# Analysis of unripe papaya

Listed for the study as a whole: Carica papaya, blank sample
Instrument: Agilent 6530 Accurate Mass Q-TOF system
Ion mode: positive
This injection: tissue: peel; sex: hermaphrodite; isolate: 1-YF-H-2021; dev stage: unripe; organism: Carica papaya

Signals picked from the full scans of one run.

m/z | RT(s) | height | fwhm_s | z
304.298 | 2004 | 1.3e3 | 7 | -
391.284 | 2004 | 1.2e3 | 6 | -
185.093 | 2005 | 2.3e3 | 4 | -
419.314 | 2005 | 1.6e3 | 7 | -
526.424 | 2006 | 1.5e3 | 3 | -
380.322 | 2006 | 1.5e3 | 5 | -
924.017 | 2006 | 1.7e3 | 1 | -
304.298 | 2006 | 1.2e3 | 2 | -
601.470 | 2006 | 1.3e3 | 9 | -
424.360 | 2007 | 1.6e3 | 4 | -
419.318 | 2007 | 1.4e3 | 2 | -
526.429 | 2007 | 1.5e3 | 23 | -
380.319 | 2008 | 1.5e3 | 3 | -
218.210 | 2008 | 1.3e3 | 11 | -
185.095 | 2009 | 2.6e3 | 9 | -
149.026 | 2009 | 1.4e3 | 2 | -
103.956 | 2009 | 1.8e3 | 51 | -
304.298 | 2009 | 1.2e3 | 7 | -
482.403 | 2009 | 1.2e3 | 2 | -
319.282 | 2010 | 1.3e3 | 28 | -
158.964 | 2011 | 1.7e3 | 2 | -
308.280 | 2011 | 1.4e3 | 7 | -
424.357 | 2011 | 2.0e3 | 5 | -
308.279 | 2013 | 1.5e3 | 26 | -
482.404 | 2014 | 1.4e3 | 4 | -
279.160 | 2014 | 1.7e3 | 20 | -
144.981 | 2014 | 1.2e3 | 12 | -
182.963 | 2014 | 1.4e3 | 3 | -
193.145 | 2014 | 1.3e3 | 1 | -
163.131 | 2015 | 1.8e3 | 24 | -
149.026 | 2015 | 1.6e3 | 8 | -
275.258 | 2015 | 2.2e3 | 14 | -
149.023 | 2015 | 1.2e3 | 4 | -
297.240 | 2017 | 1.3e3 | 3 | -
924.013 | 2017 | 2.2e3 | 20 | -
102.088 | 2018 | 1.3e3 | 17 | -
424.281 | 2018 | 1.3e3 | 7 | -
368.419 | 2018 | 1.6e3 | 3 | -
482.405 | 2018 | 1.7e3 | 17 | -
468.383 | 2018 | 1.4e3 | 2 | -
482.402 | 2019 | 1.7e3 | 8 | -
274.273 | 2019 | 1.7e3 | 20 | -
424.354 | 2020 | 1.7e3 | 5 | -
149.023 | 2020 | 1.4e3 | 1 | -
284.330 | 2020 | 1.7e3 | 30 | -
185.096 | 2021 | 2.0e3 | 8 | -
158.153 | 2021 | 1.6e3 | 31 | -
335.280 | 2021 | 1.7e3 | 9 | -
193.144 | 2021 | 1.4e3 | 12 | -
424.362 | 2022 | 1.4e3 | 3 | -
102.086 | 2022 | 1.2e3 | 4 | -
228.198 | 2022 | 2.1e3 | 19 | -
485.386 | 2024 | 1.2e3 | 10 | -
368.424 | 2024 | 1.2e3 | 7 | -
694.140 | 2024 | 2.0e3 | 21 | -
291.253 | 2025 | 1.2e3 | 16 | -
149.023 | 2026 | 1.9e3 | 4 | -
482.411 | 2026 | 1.6e3 | 3 | -
149.027 | 2026 | 1.8e3 | 4 | -
293.176 | 2027 | 2.1e3 | 4 | -
228.197 | 2028 | 2.0e3 | 4 | -
335.276 | 2028 | 1.3e3 | 11 | -
149.024 | 2029 | 1.6e3 | 8 | -
247.229 | 2029 | 1.2e3 | 6 | -
924.015 | 2030 | 2.3e3 | 21 | -
336.306 | 2030 | 1.5e3 | 2 | -
419.316 | 2030 | 2.3e3 | 27 | -
391.284 | 2030 | 1.6e3 | 26 | -
279.158 | 2031 | 1.6e3 | 12 | -
102.086 | 2031 | 1.4e3 | 2 | -
193.144 | 2031 | 1.4e3 | 21 | -
163.131 | 2031 | 1.7e3 | 25 | -
408.310 | 2032 | 1.6e3 | 1 | -
228.201 | 2032 | 1.7e3 | 2 | -
336.304 | 2032 | 1.3e3 | 1 | -
287.222 | 2033 | 1.7e3 | 6 | -
526.433 | 2033 | 1.2e3 | 5 | -
228.195 | 2033 | 1.7e3 | 2 | -
408.319 | 2034 | 1.6e3 | 5 | -
275.264 | 2034 | 1.2e3 | 3 | -
218.211 | 2035 | 1.5e3 | 20 | -
482.408 | 2035 | 1.2e3 | 3 | -
407.336 | 2035 | 1.7e3 | 5 | -
273.097 | 2036 | 1.3e3 | 1 | -
526.426 | 2036 | 1.2e3 | 3 | -
441.189 | 2036 | 3.1e3 | 6 | -
330.163 | 2036 | 1.5e3 | 6 | -
129.018 | 2037 | 1.9e3 | 5 | -
139.002 | 2037 | 1.6e3 | 5 | -
102.088 | 2037 | 1.3e3 | 5 | -
600.466 | 2037 | 1.2e3 | 7 | -
185.092 | 2038 | 3.0e3 | 10 | -
259.154 | 2038 | 1.4e3 | 4 | -
228.224 | 2039 | 2.6e3 | 3 | -
361.221 | 2039 | 2.6e3 | 6 | -
438.377 | 2039 | 1.9e3 | 25 | -
335.280 | 2039 | 1.2e3 | 15 | -
364.318 | 2040 | 1.2e3 | 3 | -
306.267 | 2040 | 1.2e3 | 6 | -
228.229 | 2040 | 3.0e3 | 3 | -
